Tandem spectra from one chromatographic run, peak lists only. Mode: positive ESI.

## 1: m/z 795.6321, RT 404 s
108.0823:191 115.0712:249 117.0915:399 137.1035:175 215.1629:246 233.1717:507 291.2145:179 438.7792:227 467.3105:265 795.6299:999

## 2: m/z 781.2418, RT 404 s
87.0403:219 99.0782:445 101.0939:326 108.0801:249 115.0714:418 117.0885:999 166.1248:445 175.1339:736 233.1738:690 291.2159:299

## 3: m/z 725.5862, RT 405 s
495.2633:123 551.3179:165 607.3991:181 608.4127:112 663.4536:648 663.5078:123 664.4561:244 685.4277:189 686.4503:132 725.5876:999

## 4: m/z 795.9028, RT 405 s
87.0380:588 117.0883:529 137.1054:519 157.1164:500 166.1272:999 175.1291:597 283.2769:558 380.2503:519 438.2786:715 467.3024:568

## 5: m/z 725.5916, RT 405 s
175.1307:104 186.1254:65 439.2055:85 551.3259:179 607.3948:198 608.3905:93 663.4526:568 664.4543:247 685.4340:142 725.5912:999

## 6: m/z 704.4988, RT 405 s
117.0910:86 133.0838:62 283.2603:230 284.2698:72 291.2114:57 299.1691:63 302.2091:82 365.1362:999 365.2058:67 366.1427:146

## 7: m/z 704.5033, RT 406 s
101.0899:51 117.0862:74 175.1317:98 233.1760:107 273.1815:50 309.8568:52 365.1365:999 366.1402:189 702.4946:86 702.9838:81

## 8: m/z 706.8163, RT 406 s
87.0428:43 117.0873:98 175.1333:55 233.1782:86 283.2614:79 284.2678:45 291.2186:73 365.1365:999 366.1425:176 706.8184:186

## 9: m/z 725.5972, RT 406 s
117.0887:353 439.1985:267 495.2631:386 551.3362:339 607.3888:249 608.4177:209 663.4515:999 664.4517:234 665.4623:252 685.4531:256

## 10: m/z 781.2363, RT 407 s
108.0827:129 115.0728:156 117.0878:798 137.1065:158 157.1224:123 159.1409:142 175.1322:999 176.1341:145 233.1766:408 407.3026:145

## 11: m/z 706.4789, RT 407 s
115.0721:70 117.0873:74 166.1263:65 233.1767:88 283.2647:106 365.1357:999 366.1418:154 367.1396:58 704.0173:61 706.4835:349

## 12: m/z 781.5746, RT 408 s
87.0405:344 99.0761:342 115.0754:289 117.0875:824 137.1070:370 157.1204:557 175.1318:999 195.1468:638 233.1749:739 291.2180:423

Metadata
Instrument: maXis
This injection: run type: blank
Dataset: DrugMetabolism
MassIVE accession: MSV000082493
